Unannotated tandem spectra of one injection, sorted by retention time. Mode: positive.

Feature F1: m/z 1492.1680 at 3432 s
strong (>30%): 718.627 774.650
medium (5-30%): 732.664 744.693 745.677 746.670 747.685 748.681 788.681 901.654 957.732 1433.177
weak (<5%): 760.729

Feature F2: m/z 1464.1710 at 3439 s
strong (>30%): 720.649 744.620
medium (5-30%): 718.618 719.691 734.654 745.636 746.601 758.619 903.794 927.650 1405.084
weak (<5%): 733.706 759.586

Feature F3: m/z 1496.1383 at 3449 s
strong (>30%): 720.681 721.757 722.669 775.702 776.681
medium (5-30%): 723.812 734.712 735.792 736.900 748.066 748.814 749.801 750.757 774.616 777.720 788.745 789.768 790.780 791.662 959.829 960.805 1123.634 1124.493 1136.845 1137.491 1350.919 1437.218 1438.164
weak (<5%): 603.618 746.644 751.809 760.733 778.769 860.822 904.922 958.861

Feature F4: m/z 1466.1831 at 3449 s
strong (>30%): 720.681 721.674 745.677 746.675
medium (5-30%): 719.924 722.738 734.696 735.703 744.678 747.714 760.691 903.709 928.753 929.788 1407.174
weak (<5%): 718.652 748.764 758.679 759.694 904.849 927.734 1406.215

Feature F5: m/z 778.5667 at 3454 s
strong (>30%): 386.356 390.340 392.382 393.360 394.364 760.701
medium (5-30%): 184.034 185.059 385.345 387.336 389.392 637.740 734.589 759.712
weak (<5%): 186.139 490.482 735.699

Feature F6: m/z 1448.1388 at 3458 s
strong (>30%): 746.669
medium (5-30%): 603.588 604.659 605.632 629.755 703.794 744.641 745.637 968.876
weak (<5%): 702.664 704.743 743.834 770.815 927.788 967.852

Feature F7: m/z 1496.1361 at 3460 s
strong (>30%): 746.672 747.669 748.631 749.629
medium (5-30%): 720.763 721.721 750.689 760.755 761.804 762.730 763.652 774.694 775.759 930.756 931.736 932.750 1436.256
weak (<5%): 722.796 929.743

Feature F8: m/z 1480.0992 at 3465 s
strong (>30%): 720.700 734.634 746.609 747.732 760.721
medium (5-30%): 550.438 564.062 718.674 720.020 732.799 733.766 735.765 748.662 761.976 774.628 805.700 819.972 903.444 916.882 917.855 930.794 1333.994
weak (<5%): 696.539 762.721 776.574 777.710 778.737 804.284 817.818 871.617 929.717 943.791 1420.961

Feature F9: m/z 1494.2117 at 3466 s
strong (>30%): 746.735 747.719
medium (5-30%): 748.727 760.709 761.741 929.737 930.807
weak (<5%): 745.844 762.807 931.796 1434.324 1435.191

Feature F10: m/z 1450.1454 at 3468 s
strong (>30%): 746.694 747.778 748.707
medium (5-30%): 704.782 706.683 745.821 929.750
weak (<5%): 364.394 690.742 730.802 732.777 744.625 774.778 947.857 1391.255

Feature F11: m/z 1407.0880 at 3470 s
strong (>30%): 364.366 702.633 703.637 704.642 705.747
medium (5-30%): 339.354 340.353 365.338 366.399 561.695 562.575 563.605 925.954 926.919 927.913
weak (<5%): 311.160 564.625 568.594 684.669 686.785 793.709 802.459 843.783 870.710 924.189 924.950 970.761 1154.689 1388.469

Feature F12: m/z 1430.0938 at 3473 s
strong (>30%): 390.375 702.627 728.605 729.656
medium (5-30%): 339.258 340.248 364.272 365.327 391.346 561.654 587.647 588.674 703.594 710.712 711.633 950.902 951.935
weak (<5%): 392.399 462.380 562.654 684.720 685.731

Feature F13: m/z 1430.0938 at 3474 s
strong (>30%): 390.313 702.623 728.607 950.853
medium (5-30%): 339.313 364.288 561.602 587.638 710.660
weak (<5%): 462.441 684.667 725.655 726.727 729.300

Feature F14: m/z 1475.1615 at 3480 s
strong (>30%): 747.668 773.639
medium (5-30%): 704.444 729.859 743.620 746.695 772.592 786.441 994.856 995.895

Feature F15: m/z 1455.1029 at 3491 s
strong (>30%): 702.599 752.588 753.601
medium (5-30%): 361.291 364.228 392.288 393.308 561.706 562.630 611.618 612.652 703.673 734.672 952.818 953.891 974.940 975.927
weak (<5%): 362.290 365.328 701.902 720.738 735.715

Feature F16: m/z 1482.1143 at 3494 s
strong (>30%): 720.676 747.696 762.705
medium (5-30%): 719.632 721.667 722.591 734.679 735.774 746.767 748.724 760.786 761.778 763.791 776.731 945.843
weak (<5%): 718.662 736.858 749.803 750.957 764.678 775.710 777.649 872.730 903.858 918.052 929.797 944.746 1335.768 1422.756 1423.386

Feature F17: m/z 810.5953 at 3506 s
strong (>30%): 146.982 184.073 605.550 627.532
medium (5-30%): 751.524 810.599
weak (<5%): 265.252 467.253

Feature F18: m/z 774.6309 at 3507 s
strong (>30%): 184.073
medium (5-30%): 185.077 186.077 731.499
weak (<5%): 164.008 633.522 774.630

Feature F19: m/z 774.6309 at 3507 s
strong (>30%): 184.020 731.603
medium (5-30%): 185.020 414.334 633.655 651.641
weak (<5%): 186.019 481.308

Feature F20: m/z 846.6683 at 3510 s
strong (>30%): 787.622 788.739
medium (5-30%): 183.965 661.732 705.676 786.628
weak (<5%): 660.659 662.665 811.696

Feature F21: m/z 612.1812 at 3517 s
strong (>30%): 221.084 355.070 356.070 357.067
medium (5-30%): 147.065 149.045 222.084 223.081 239.095 266.999 267.999 268.996 281.051 282.051 283.048 285.009 286.010 287.007 299.062 300.062 301.059 400.983 401.985 402.982 417.035
weak (<5%): 150.044 151.041 167.055 240.096 241.092 328.961 346.975 415.035 416.036 420.993 491.055

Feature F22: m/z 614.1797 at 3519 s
strong (>30%): 149.045 151.041 221.084 222.085 223.081 268.996 281.051 283.048 285.009 286.010 287.007 288.007 301.059 356.070 357.068 358.068 359.065 402.982 403.983 404.979
medium (5-30%): 147.066 150.044 239.095 241.091 266.999 267.998 269.996 270.992 282.051 284.049 285.045 289.003 299.061 300.063 346.975 355.070

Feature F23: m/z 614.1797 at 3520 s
strong (>30%): 356.165 357.116 358.111 359.111
medium (5-30%): 269.175 283.090 355.140 581.247
weak (<5%): 221.085 222.077 223.066 281.076 282.089 284.107 285.071 372.252 373.162 374.211 375.130 580.204 596.393 597.261

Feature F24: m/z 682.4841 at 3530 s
strong (>30%): 311.340 664.842 665.578
medium (5-30%): 250.180 266.326 298.168 341.248 379.273 384.362 397.367 410.273 426.499 441.382 442.507 453.320 455.845 504.428 537.783 544.614 562.734 564.800 569.605 584.587 622.739 623.361 633.466 636.572 651.623 663.704
weak (<5%): 325.658 353.409 523.421 563.672 565.835 647.577 666.660

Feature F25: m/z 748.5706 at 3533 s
strong (>30%): 607.646
medium (5-30%): 184.010 184.995 605.656 606.674

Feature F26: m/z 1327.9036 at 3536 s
strong (>30%): 495.331 608.478 663.556 664.552 665.534
medium (5-30%): 383.097 439.285 440.233 496.336 497.379 551.351 552.481 553.428 607.441 609.489
weak (<5%): 327.226 441.345

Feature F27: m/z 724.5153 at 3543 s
strong (>30%): 361.252 364.257 681.510
medium (5-30%): 599.580 600.647 706.554
weak (<5%): 183.968 386.320 577.645 583.565

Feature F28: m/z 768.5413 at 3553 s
strong (>30%): 164.008 184.073 605.550 627.531 709.514 725.508
medium (5-30%): 120.966 146.982 341.305 441.237 563.540 585.523
weak (<5%): 145.998 236.237 250.253 361.273 362.277 363.280 443.252 588.570 645.542 670.474 708.502

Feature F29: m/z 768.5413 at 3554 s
strong (>30%): 627.649 709.644 725.594
medium (5-30%): 406.372 407.360 588.700 613.683 708.741
weak (<5%): 163.927 184.010 362.356 408.362 563.610 585.645 605.716 645.653

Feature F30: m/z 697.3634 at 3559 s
strong (>30%): 323.308 680.304
medium (5-30%): 305.309 340.014 679.250
weak (<5%): 677.953

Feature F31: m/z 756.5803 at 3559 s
strong (>30%): 363.289 364.292 365.295
medium (5-30%): 146.982 184.073 295.319 392.293 393.296 394.298 551.545 697.516
weak (<5%): 93.069 95.085 109.101 294.315 391.321 573.474 615.574

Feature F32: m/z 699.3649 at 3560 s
strong (>30%): 323.361 324.394 325.370 682.397
medium (5-30%): 294.302 305.305 306.335 340.059 341.069 342.050 680.265 681.510
weak (<5%): 235.259 448.461 574.626

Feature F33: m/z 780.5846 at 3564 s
strong (>30%): 392.338 393.298 639.617
medium (5-30%): 363.277 387.322 388.310 389.306 390.283 391.388 394.290 418.331 420.335 421.363 422.333 721.543 761.669 762.628
weak (<5%): 295.286 359.366 360.297 736.578

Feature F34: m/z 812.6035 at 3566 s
strong (>30%): 752.625
medium (5-30%): 183.987 628.611 629.608 751.802 753.527
weak (<5%): 627.618

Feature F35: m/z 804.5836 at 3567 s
strong (>30%): 392.317 446.360 605.583
medium (5-30%): 183.972 359.227 387.391 413.316 418.330 444.354 619.625 663.608 760.612 786.645
weak (<5%): 294.299 745.572 746.617

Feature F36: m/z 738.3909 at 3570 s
strong (>30%): 695.566
medium (5-30%): 294.305 295.306 378.312 400.375 597.598 720.779
weak (<5%): 163.950 184.067 266.277 361.333 414.357 459.462 575.587 591.716 613.644 614.660 615.739 663.457 679.602

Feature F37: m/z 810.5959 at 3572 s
strong (>30%): 146.982 184.073 605.550 627.531
medium (5-30%): 467.253 751.524 810.599
weak (<5%): 265.252 469.268

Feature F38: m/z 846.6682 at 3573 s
strong (>30%): 661.738 705.705
medium (5-30%): 184.014 787.743 788.842 803.595
weak (<5%): 659.720 660.823 787.056 828.678

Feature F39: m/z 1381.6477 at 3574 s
strong (>30%): 365.077 566.613 594.647 749.681 760.887 783.925 799.958 810.879 813.012 814.763 815.917 817.750 852.811 868.837 937.790 999.109 1016.031 1107.464 1249.362 1289.304 1316.394 1318.134 1335.250 1337.195 1338.242 1345.250 1363.362
medium (5-30%): 550.327 568.684 768.614 836.676 994.101 1158.832 1178.915 1188.137 1218.255

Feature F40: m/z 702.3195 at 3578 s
strong (>30%): 364.234
medium (5-30%): 339.261 684.584
weak (<5%): 390.282 392.280

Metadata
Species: Homo sapiens
MS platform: LTQ Orbitrap Velos
Treatment: MERS-CoV delta16 mutant infection
Method: lipidomics, positive mode
Time: 7 hours
Material: Calu-3 2B4 cells
Study: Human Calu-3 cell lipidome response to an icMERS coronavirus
